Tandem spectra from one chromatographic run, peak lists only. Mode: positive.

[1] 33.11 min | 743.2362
strong (>30%): 433.3136 570.5266 602.6090 645.5321 683.4713 684.5680 724.5536 725.6016
medium (5-30%): 184.0603 194.9956 431.3083 459.1591 491.3565 531.4550 549.5092 571.6315 617.4670 669.5605 685.6517 698.8225 711.6089 726.9525

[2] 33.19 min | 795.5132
strong (>30%): 184.0724 311.2360 313.2721 385.2722
medium (5-30%): 129.0534 137.0945 155.0693 185.0766 213.1615 225.1615 269.2267 283.2464 293.2253 329.2479 367.2591 403.2867 425.0614 444.2664 571.6603 597.8603 612.4625 671.9832

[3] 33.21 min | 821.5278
strong (>30%): 184.0723 339.2878
medium (5-30%): 185.0755 293.2250 311.2351 385.2721 638.4792 763.4460
weak (<5%): 121.1012 269.2190 637.4762 649.5201

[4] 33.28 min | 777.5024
strong (>30%): 184.0724 313.2726 385.2723
medium (5-30%): 185.0758 269.2247 293.2254 311.2355 777.5032
weak (<5%): 129.0536

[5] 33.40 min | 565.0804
strong (>30%): 371.0419 547.4388
medium (5-30%): 505.4163 509.1142 546.4647 548.4450
weak (<5%): 477.1176 504.4276

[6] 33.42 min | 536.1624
strong (>30%): 149.0441 281.0499 299.0604 415.0346
medium (5-30%): 167.0546 221.0831 223.0624 239.0938 326.9639 341.0160 344.9746 359.0269

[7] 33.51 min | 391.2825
strong (>30%): 113.0733 148.9696 279.1714
medium (5-30%): 166.9758 261.0820 373.2949

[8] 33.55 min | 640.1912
strong (>30%): 281.0272 297.0367 298.9453 355.0077 371.0927 455.3434 583.2588 584.3956 595.2139 621.6014 622.4592
medium (5-30%): 341.3536 373.0473 503.1615 535.2047 559.4769 576.6119 577.5669 579.4185 582.3038 594.3589 623.4905

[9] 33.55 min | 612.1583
strong (>30%): 355.0683 356.0688 357.0659
medium (5-30%): 100.1118 149.0439 167.0539 221.0834 222.0838 223.0791 239.0939 281.0508 283.0469 285.0081 286.0101 287.0041 299.0603 300.0587 301.0578 402.9807 417.0295 420.9934
weak (<5%): 225.0432

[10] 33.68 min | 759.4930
strong (>30%): 449.3114 503.2536 623.5339
medium (5-30%): 155.0003 183.1343 184.0356 185.0405 211.0055 225.1356 239.1614 265.1929 281.0176 293.2234 311.3151 313.2559 349.2618 367.3423 375.2911 393.3092 491.3194 504.1328 741.6111

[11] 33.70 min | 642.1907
strong (>30%): 281.0312 283.1040 296.9495 355.1143 357.1428 373.0974 561.5544 579.4270 597.3943 623.7152 624.6613 625.5544
medium (5-30%): 341.3001 371.1367 372.0928 456.5049 505.2611 525.4851 566.7024 578.5200 584.5394 596.5972

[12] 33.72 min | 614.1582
strong (>30%): 281.0512 283.0656 299.0075 357.0771 596.6289 597.3999
medium (5-30%): 282.0619 297.0739 298.1179 301.0967 355.0497 356.1024 358.0341 359.0800 371.1270 372.3452 373.0895 375.1789 551.4551 569.5576 579.4473 595.3082

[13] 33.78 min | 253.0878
strong (>30%): 195.0388 210.9686 235.1422
medium (5-30%): 137.1087 169.0104 174.9822 177.1066 193.0601 197.1710 207.2263 217.1506

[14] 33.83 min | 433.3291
strong (>30%): 85.1184 127.0716 141.0927 275.1512 289.0518 293.1626 307.1663 320.9124 322.8750
medium (5-30%): 148.9532 166.9499 210.9554 261.1341 273.9709 279.2174 318.8240 345.0985 373.2165 377.0001 388.3078 415.2538 416.2684

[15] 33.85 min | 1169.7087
strong (>30%): 839.6124 878.6882 905.8354 906.6637 1109.5189 1133.7490 1151.7465
medium (5-30%): 311.0367 359.1854 538.7012 621.5814 645.7750 873.5311 888.0194 941.3899 976.5365 1023.8589 1089.0417 1113.7098 1134.5417 1137.0499 1150.8375

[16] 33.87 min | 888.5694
strong (>30%): 703.6879 801.6672 870.6403
medium (5-30%): 298.2622 485.4975 511.3146 604.3959 625.6233 685.5420 700.6321 747.7595 764.1046 783.8000 790.7432 814.6320 815.5157 825.7491 829.6956 830.6809 850.5344 852.8705 871.5991

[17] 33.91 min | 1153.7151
strong (>30%): 845.6926 846.8087 1132.9420 1135.8203
medium (5-30%): 265.2557 503.6021 512.4852 520.5468 521.7198 522.5844 683.6627 684.5549 688.8595 751.4535 844.7506 865.6240 948.1564 999.7061 1037.5613 1066.9253 1069.9388 1094.4635

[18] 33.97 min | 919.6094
strong (>30%): 805.5513 845.5023 859.7794 901.7051
medium (5-30%): 327.9539 501.2797 510.4468 592.5507 621.6539 734.6304 747.6255 757.4053 771.2284 815.8014 816.4200 827.6042 832.8412 856.3445 857.6304 875.0762 883.5554 902.5753

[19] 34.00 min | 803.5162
strong (>30%): 339.2166 385.2068 785.4857
medium (5-30%): 293.2294 311.2057 337.3405 465.2578 618.6335 631.4781 632.4683 649.5997 662.5496 679.5685 711.5713 744.6808
weak (<5%): 617.7563 786.8333

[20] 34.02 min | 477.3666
strong (>30%): 432.3342 459.3784
medium (5-30%): 403.2596 417.2904 419.3157 431.4164 441.4017 460.2910
weak (<5%): 341.2775

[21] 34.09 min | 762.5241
strong (>30%): 577.5784
medium (5-30%): 184.0229 621.5741 744.6729

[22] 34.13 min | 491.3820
strong (>30%): 446.4804 473.4219
medium (5-30%): 389.4056 392.4099 403.1315 408.8547 410.1144 415.2602 427.2365 428.3495 431.4765 433.4821 445.5119 449.4042 455.4279 463.4691 474.5074 481.8559 482.9984
weak (<5%): 281.2178 401.2979 447.4828

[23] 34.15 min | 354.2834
strong (>30%): 103.0576 175.0459 337.2355
medium (5-30%): 266.9458 336.4008
weak (<5%): 309.1881

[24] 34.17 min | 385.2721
strong (>30%): 91.0540 93.0696 95.0853 105.0695 107.0852 119.0851 131.0850 385.2721
medium (5-30%): 109.1009 117.0695 121.1007 129.0694 133.1006 135.1163 143.0850 145.1006 147.1162 157.1004 159.1161 161.1317 171.1159 173.1316

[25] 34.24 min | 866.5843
strong (>30%): 339.2981 385.2944
medium (5-30%): 463.2824 464.3254 509.2506 510.2766 649.6342 681.6707 785.6858 803.6323 821.5758 848.6448
weak (<5%): 386.1758 627.6573

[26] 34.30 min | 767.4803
strong (>30%): 194.9137 573.5175 595.4886
medium (5-30%): 613.5563 749.6863

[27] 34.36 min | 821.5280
strong (>30%): 184.0722 339.2877 385.2717
medium (5-30%): 120.9656 185.0756 269.2271 293.2251 311.2352 340.2869 367.2621 483.2345 637.4830 638.4793 649.5087 762.4652
weak (<5%): 95.0852

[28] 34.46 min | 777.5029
strong (>30%): 184.0724 311.2358 313.2723
medium (5-30%): 155.0094 269.2255 293.2253 385.2724 777.5046
weak (<5%): 129.0540 185.0756 213.1628

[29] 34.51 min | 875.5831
strong (>30%): 690.7200 790.4731 815.5326 857.5199
medium (5-30%): 483.3474 503.2574 575.4932 689.7697 707.4885 755.4434 770.5156 787.7018 788.5879 789.5580 801.5437 817.7395 830.7764 839.5317 843.5490 844.7406 845.5565 858.4496

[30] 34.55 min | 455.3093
strong (>30%): 163.0081 198.9821 315.1081 329.2345 410.3626 437.2803 438.4263
medium (5-30%): 323.1348 325.1793 341.3635 348.7510 353.1418 355.4252 367.2925 381.3178 392.3067 395.2472 397.3483 409.0713 413.3853 419.4690
weak (<5%): 330.1787

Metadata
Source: Mus musculus
MS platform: LTQ Orbitrap Velos Pro
Material: lung
Time: 7 days
Method: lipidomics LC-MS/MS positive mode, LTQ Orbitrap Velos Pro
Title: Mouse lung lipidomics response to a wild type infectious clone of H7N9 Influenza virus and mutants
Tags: omics, lipidomics, H7N9
